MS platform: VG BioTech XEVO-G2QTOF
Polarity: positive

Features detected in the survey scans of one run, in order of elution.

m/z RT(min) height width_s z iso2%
566.210 6.43 3.2e2 2 - -
654.269 6.43 2.0e2 3 - -
672.297 6.43 2.0e2 3 - -
295.228 6.43 1.7e2 8 - -
511.203 6.43 1.6e2 2 - -
312.107 6.43 1.4e2 2 - -
532.256 6.43 1.2e2 2 - -
125.060 6.43 1.1e2 3 - -
594.239 6.43 2.4e2 2 - -
139.990 6.43 2.1e2 2 - -
453.268 6.43 1.7e2 2 - -
634.317 6.43 1.2e2 3 - -
689.311 6.43 2.2e2 1 1 -
130.967 6.43 2.0e2 7 - -
111.518 6.43 1.7e2 2 - -
224.169 6.43 1.6e2 2 - -
710.233 6.44 2.1e2 3 - -
517.233 6.44 1.6e2 3 - -
565.221 6.44 4.5e2 3 - -
674.221 6.44 3.3e2 4 - -
449.105 6.44 2.2e2 1 - -
672.304 6.44 1.9e2 3 - -
530.176 6.45 3.5e2 3 - -
554.243 6.45 2.9e2 5 - -
710.367 6.46 3.9e2 5 - -
674.205 6.46 1.8e2 1 - -
559.209 6.46 1.7e2 4 - -
517.218 6.46 1.8e2 4 - -
128.950 6.46 1.5e2 5 - -
645.166 6.46 1.5e2 2 - -
223.988 6.46 1.4e2 5 - -
241.178 6.46 1.3e2 4 - -
541.200 6.47 1.9e2 4 - -
747.344 6.47 1.4e2 3 - -
405.145 6.47 1.2e2 2 - -
693.381 6.47 1.1e2 4 - -
425.315 6.48 3.2e2 4 - -
691.339 6.48 1.7e2 4 - -
443.306 6.48 2.4e2 4 - -
618.305 6.48 2.1e2 3 - -
527.196 6.48 1.8e2 6 - -
158.006 6.48 1.2e2 5 - -
691.392 6.51 2.1e2 5 - -
199.172 6.51 1.6e2 3 - -
531.207 6.51 1.2e2 2 - -
425.294 6.52 2.3e2 2 - -
566.226 6.52 1.3e2 4 - -
112.517 6.52 1.2e2 2 - -
425.309 6.52 2.8e2 2 - -
163.039 6.52 2.7e2 5 - -
590.209 6.52 2.3e2 1 - -
470.296 6.52 1.6e2 1 - -
541.216 6.52 1.3e2 6 - -
197.157 6.52 1.2e2 2 - -
163.035 6.52 2.2e2 4 - -
567.216 6.52 1.8e2 2 - -
590.225 6.52 1.6e2 2 - -
183.138 6.53 1.4e2 3 - -
1082.487 6.53 2.2e2 2 - -
113.017 6.53 1.7e2 9 - -
443.334 6.53 1.2e2 2 - -
565.232 6.53 2.4e2 2 - -
566.217 6.53 2.1e2 4 - -
188.956 6.53 1.7e2 1 - -
618.320 6.53 1.2e2 1 - -
153.126 6.54 2.5e2 8 - -
110.022 6.54 2.5e2 4 - -
158.002 6.54 1.9e2 2 - -
149.930 6.54 1.7e2 2 - -
224.164 6.54 4.4e2 5 - -
128.950 6.54 1.7e2 2 - -
530.207 6.54 2.0e2 2 - -
130.050 6.54 1.6e2 3 - -
407.301 6.54 1.4e2 1 - -
135.118 6.54 1.2e2 3 - -
90.505 6.55 2.4e2 9 - -
295.229 6.55 2.2e2 2 - -
171.137 6.55 1.5e2 2 - -
147.930 6.55 1.2e2 5 - -
110.019 6.55 3.4e2 2 - -
112.520 6.55 1.3e2 1 - -
197.151 6.55 1.2e2 4 - -
130.963 6.56 1.3e2 7 - -
589.230 6.56 1.7e2 2 - -
158.965 6.56 2.2e2 9 - -
142.123 6.56 2.1e2 2 - -
156.991 6.56 1.2e2 7 - -
171.149 6.56 1.1e2 3 - -
707.381 6.57 1.2e2 4 - -
253.182 6.57 1.2e2 7 - -
190.955 6.58 1.2e2 2 - -
530.212 6.59 2.8e2 5 - -
332.083 6.59 1.8e2 7 - -
545.226 6.59 1.2e2 6 - -
538.165 6.61 3.1e2 5 - -
530.231 6.61 2.6e2 5 - -
546.162 6.61 2.5e2 6 - -
326.085 6.61 2.5e2 6 - -
316.112 6.61 2.4e2 6 - -
618.313 6.61 1.9e2 4 - -
308.113 6.61 1.4e2 6 - -
304.580 6.61 1.4e2 5 - -
547.156 6.62 3.3e2 5 - -
449.212 6.62 3.2e2 7 - -
550.140 6.62 1.6e2 5 - -
130.049 6.62 1.6e2 8 - -
667.134 6.62 1.3e2 6 - -
293.212 6.62 1.3e2 7 - -
295.223 6.67 1.7e2 9 - -
609.162 6.67 1.3e2 9 - -
224.164 6.68 2.5e2 7 - -
158.001 6.68 1.3e2 3 - -
131.534 6.69 1.3e2 3 - -
516.254 6.69 1.4e2 2 - -
185.151 6.70 1.3e2 3 - -
110.020 6.71 2.4e2 3 - -
293.209 6.71 1.6e2 3 - -
128.950 6.71 1.6e2 4 - -
111.516 6.71 1.3e2 3 - -
176.090 6.71 1.2e2 5 - -
535.234 6.71 3.1e2 2 - -
147.932 6.71 1.6e2 3 - -
141.984 6.71 1.2e2 4 - -
224.167 6.72 2.8e2 3 - -
503.200 6.72 1.9e2 1 - -
169.979 6.72 1.4e2 3 - -
547.203 6.72 1.4e2 3 - -
186.955 6.72 1.7e2 2 - -
130.050 6.72 1.6e2 2 - -
541.227 6.72 1.2e2 2 - -
355.096 6.72 1.1e2 3 - -
558.245 6.73 2.7e2 2 - -
184.985 6.73 2.6e2 3 - -
127.040 6.73 1.2e2 2 - -
163.042 6.73 2.4e2 4 - -
186.981 6.73 1.6e2 1 - -
223.988 6.73 1.2e2 2 - -
112.519 6.74 1.2e2 2 - -
130.965 6.75 1.2e2 2 - -
148.062 6.75 1.2e2 6 - -
503.194 6.75 1.1e2 1 - -
557.258 6.75 1.7e2 4 - -
580.188 6.75 1.1e2 3 - -
558.255 6.76 3.6e2 4 - -
224.163 6.76 2.5e2 2 - -
523.208 6.76 2.0e2 3 - -
449.110 6.76 1.8e2 2 - -
496.210 6.76 1.3e2 2 - -
544.283 6.76 3.8e2 2 - -
558.240 6.76 3.2e2 2 - -
156.986 6.77 1.4e2 5 - -
139.988 6.77 3.1e2 2 - -
537.180 6.77 2.5e2 2 1 -
516.256 6.77 2.3e2 2 - -
516.269 6.78 2.4e2 1 - -
153.126 6.78 1.9e2 4 - -
160.093 6.78 1.2e2 4 - -
537.190 6.79 3.3e2 1 - -
295.223 6.79 2.0e2 3 - -
183.136 6.79 1.6e2 4 - -
111.520 6.79 1.5e2 5 - -
89.505 6.79 1.3e2 4 - -
293.210 6.79 1.9e2 10 - -
163.034 6.79 1.5e2 3 - -
224.166 6.79 2.7e2 5 - -
130.966 6.79 2.0e2 4 - -
158.003 6.79 1.4e2 1 - -
544.296 6.80 3.8e2 3 1 -
111.523 6.80 2.0e2 3 - -
128.952 6.80 1.5e2 7 - -
91.504 6.80 1.4e2 6 - -
182.965 6.80 1.2e2 6 - -
520.223 6.82 3.3e2 4 - -
501.180 6.82 1.8e2 4 - -
603.186 6.83 1.7e2 3 - -
128.950 6.83 1.5e2 4 - -
403.225 6.84 4.3e2 5 - -
467.243 6.84 1.6e2 4 - -
493.197 6.84 1.1e2 2 - -
567.232 6.85 2.1e2 5 - -
582.240 6.85 1.5e2 2 - -
375.233 6.85 1.4e2 5 - -
511.183 6.85 1.2e2 4 - -
199.170 6.85 1.2e2 5 - -
501.192 6.85 3.3e2 5 - -
403.238 6.85 2.1e2 6 - -
567.199 6.85 1.5e2 3 - -
607.150 6.85 1.5e2 2 - -
510.179 6.85 1.4e2 5 - -
188.956 6.85 1.3e2 2 - -
449.238 6.85 1.1e2 2 - -
394.245 6.86 3.3e2 3 - -
184.986 6.86 2.3e2 3 - -
586.232 6.86 2.0e2 3 - -
558.259 6.86 1.2e2 2 - -
193.160 6.87 1.6e2 4 - -
469.259 6.88 1.4e2 1 - -
668.220 6.88 2.0e2 3 1 -
169.981 6.88 1.8e2 3 - -
185.151 6.88 1.8e2 2 - -
675.337 6.88 1.2e2 3 - -
631.293 6.89 1.9e2 3 - -
532.322 6.89 1.7e2 1 1 -
527.200 6.89 1.6e2 3 - -
618.309 6.89 1.1e2 4 - -
309.223 6.90 1.2e2 3 - -
532.338 6.90 1.1e2 4 - -
181.123 6.90 2.9e2 6 - -
442.302 6.90 2.8e2 3 - -
654.334 6.90 2.3e2 2 - -
673.354 6.90 1.7e2 3 - -
632.271 6.90 1.6e2 3 - -
211.168 6.90 1.6e2 3 - -
158.002 6.90 1.4e2 4 - -
171.144 6.90 1.3e2 2 - -
405.275 6.91 4.0e2 3 - -
228.203 6.91 1.5e2 2 - -
195.996 6.91 1.5e2 5 - -
142.124 6.91 1.2e2 6 - -
406.276 6.91 2.3e2 2 - -
169.085 6.91 1.6e2 4 - -
183.141 6.91 1.4e2 9 - -
175.145 6.91 1.3e2 3 - -
653.332 6.92 3.1e2 3 - -
184.981 6.92 1.6e2 11 - -
223.985 6.92 1.1e2 1 - -
223.168 6.92 1.1e2 2 - -
668.241 6.92 1.1e2 4 - -
533.222 6.92 4.3e2 6 - -
327.231 6.92 1.6e2 2 - -
110.019 6.93 2.5e2 16 - -
654.344 6.93 1.5e2 1 - -
224.173 6.93 1.3e2 6 - -
539.267 6.93 1.2e2 2 - -
630.284 6.93 4.0e2 1 - -
211.174 6.93 1.4e2 2 - -
171.989 6.93 1.1e2 3 - -
182.984 6.93 1.9e2 5 - -
163.035 6.93 1.5e2 2 - -
149.932 6.93 1.3e2 6 - -
158.154 6.94 4.3e2 4 - -
102.034 6.94 2.4e2 3 - -
169.976 6.94 2.4e2 3 - -
224.159 6.94 2.0e2 1 - -
175.149 6.94 1.5e2 6 - -
147.117 6.94 1.4e2 3 - -
147.933 6.94 1.3e2 5 - -
183.137 6.94 1.2e2 3 - -
199.165 6.94 1.2e2 3 - -
579.186 6.94 1.1e2 8 - -
90.509 6.95 1.8e2 4 - -
171.992 6.95 1.4e2 3 - -
157.999 6.98 1.4e2 3 - -
158.151 6.98 3.7e2 1 - -
139.988 6.98 2.1e2 8 - -
110.016 6.98 1.5e2 3 - -
253.218 6.98 1.5e2 3 - -
224.164 6.98 4.0e2 4 - -
111.521 6.98 2.7e2 4 - -
90.506 6.98 2.6e2 3 - -
211.171 6.98 2.2e2 2 - -
186.957 6.99 1.3e2 4 - -
449.105 6.99 2.3e2 6 - -
147.114 6.99 1.5e2 1 - -
228.194 7.00 1.6e2 3 - -
102.037 7.00 1.1e2 2 - -
130.050 7.00 1.6e2 5 - -
186.984 7.00 1.3e2 3 - -
167.141 7.00 1.2e2 5 - -
90.503 7.00 1.9e2 1 - -
113.059 7.00 1.4e2 4 - -
223.063 7.01 2.1e2 2 - -
190.956 7.01 1.4e2 2 - -
141.983 7.01 1.4e2 4 - -
112.518 7.01 1.5e2 3 - -
223.989 7.01 1.3e2 6 - -
324.213 7.02 2.8e2 2 - -
130.053 7.02 1.5e2 2 - -
110.024 7.02 1.2e2 2 - -
183.136 7.02 2.6e2 2 - -
160.096 7.02 1.7e2 2 - -
441.293 7.02 1.2e2 1 - -
176.088 7.03 1.4e2 2 - -
154.990 7.03 1.3e2 3 - -
324.217 7.03 2.7e2 1 - -
91.504 7.03 1.6e2 1 - -
223.995 7.03 1.3e2 3 - -
169.974 7.03 1.2e2 2 - -
279.093 7.03 2.1e2 1 - -
182.961 7.03 1.8e2 2 - -
539.260 7.03 1.3e2 2 - -
169.977 7.04 2.6e2 4 - -
113.017 7.04 1.7e2 4 - -
190.956 7.04 1.5e2 1 - -
147.114 7.05 1.5e2 1 - -
111.519 7.05 2.1e2 2 - -
423.287 7.05 1.5e2 1 - -
158.152 7.05 1.3e2 1 - -
130.965 7.05 1.9e2 5 - -
158.028 7.05 1.6e2 2 - -
184.989 7.06 2.0e2 3 - -
169.973 7.06 1.9e2 2 - -
199.164 7.06 1.6e2 2 - -
214.089 7.06 3.2e2 2 - -
186.984 7.06 1.5e2 2 - -
199.174 7.07 1.4e2 3 - -
449.118 7.07 1.3e2 1 - -
223.064 7.07 1.2e2 3 - -
130.007 7.07 1.1e2 4 - -
224.167 7.08 2.6e2 2 - -
128.103 7.08 1.3e2 8 - -
111.522 7.08 1.9e2 4 - -
295.230 7.08 1.5e2 2 - -
153.134 7.08 1.4e2 1 - -
158.024 7.08 1.4e2 2 - -
188.956 7.09 1.2e2 3 - -
157.998 7.09 1.2e2 2 - -
154.991 7.10 1.5e2 1 - -
184.984 7.10 3.1e2 9 - -
527.192 7.10 1.1e2 3 - -
158.965 7.10 2.7e2 2 - -
148.062 7.11 2.2e2 2 - -
153.127 7.11 1.9e2 1 - -
186.981 7.11 1.2e2 2 - -
130.969 7.11 1.2e2 4 - -
111.523 7.12 2.3e2 4 - -
224.166 7.12 2.8e2 3 - -
158.004 7.12 2.6e2 4 - -
211.166 7.12 2.3e2 3 - -
128.950 7.12 1.4e2 5 - -
169.977 7.13 2.4e2 3 - -
90.510 7.13 1.6e2 4 - -
355.103 7.13 1.5e2 4 - -
142.124 7.13 1.3e2 4 - -
113.017 7.15 1.3e2 6 - -
223.989 7.15 1.2e2 5 - -
529.193 7.16 2.4e2 2 - -
113.013 7.16 1.3e2 4 - -
530.184 7.16 1.2e2 3 - -
91.502 7.16 1.4e2 5 - -
689.357 7.16 1.2e2 2 - -
121.098 7.16 1.2e2 2 - -
589.207 7.17 3.1e2 3 - -
147.932 7.17 1.6e2 2 - -
253.216 7.17 1.3e2 1 - -
529.184 7.18 2.8e2 1 - -
163.044 7.18 1.1e2 4 - -
156.988 7.18 1.5e2 2 - -
589.216 7.18 2.1e2 2 - -
293.213 7.18 1.1e2 6 - -
142.125 7.19 1.9e2 2 - -
112.519 7.19 1.6e2 4 - -
167.142 7.19 1.3e2 2 - -
128.948 7.19 1.4e2 5 - -
149.132 7.19 1.2e2 2 - -
590.206 7.19 1.2e2 2 - -
186.954 7.20 1.7e2 6 - -
130.049 7.20 1.4e2 2 - -
251.199 7.20 1.7e2 1 - -
267.197 7.20 1.5e2 1 - -
188.959 7.20 1.2e2 2 - -
163.040 7.20 3.5e2 6 - -
148.060 7.21 1.5e2 2 - -
154.991 7.21 1.2e2 4 - -
149.932 7.21 1.6e2 2 - -
111.522 7.22 2.6e2 1 - -
130.966 7.22 2.0e2 1 - -
139.993 7.22 1.2e2 2 - -
224.165 7.22 3.4e2 2 - -
269.208 7.22 1.2e2 1 - -
293.208 7.22 1.3e2 1 - -
171.147 7.22 1.1e2 2 - -
467.241 7.23 3.7e2 2 - -
128.953 7.23 1.7e2 1 - -
527.181 7.23 1.2e2 3 - -
211.168 7.23 1.1e2 2 - -
223.988 7.23 2.4e2 2 - -
199.172 7.23 2.0e2 2 - -
468.251 7.23 1.6e2 2 - -
167.146 7.23 1.4e2 4 - -
186.980 7.23 1.1e2 3 - -
90.505 7.24 2.6e2 7 - -
523.210 7.24 1.7e2 4 - -
449.105 7.24 2.0e2 1 - -
295.227 7.24 1.6e2 1 - -
153.130 7.24 1.4e2 4 - -
163.038 7.24 4.2e2 2 - -
184.986 7.24 3.4e2 3 - -
111.519 7.24 2.0e2 7 - -
149.132 7.24 1.6e2 1 - -
188.958 7.24 1.5e2 1 - -
355.106 7.25 1.9e2 1 - -
153.125 7.25 1.6e2 1 - -
199.165 7.25 1.2e2 2 - -
91.504 7.25 1.2e2 4 - -
343.296 7.26 2.9e2 2 - -
110.020 7.26 2.9e2 7 - -
186.987 7.26 1.1e2 2 - -
224.170 7.26 2.5e2 1 - -
157.999 7.26 1.3e2 3 - -
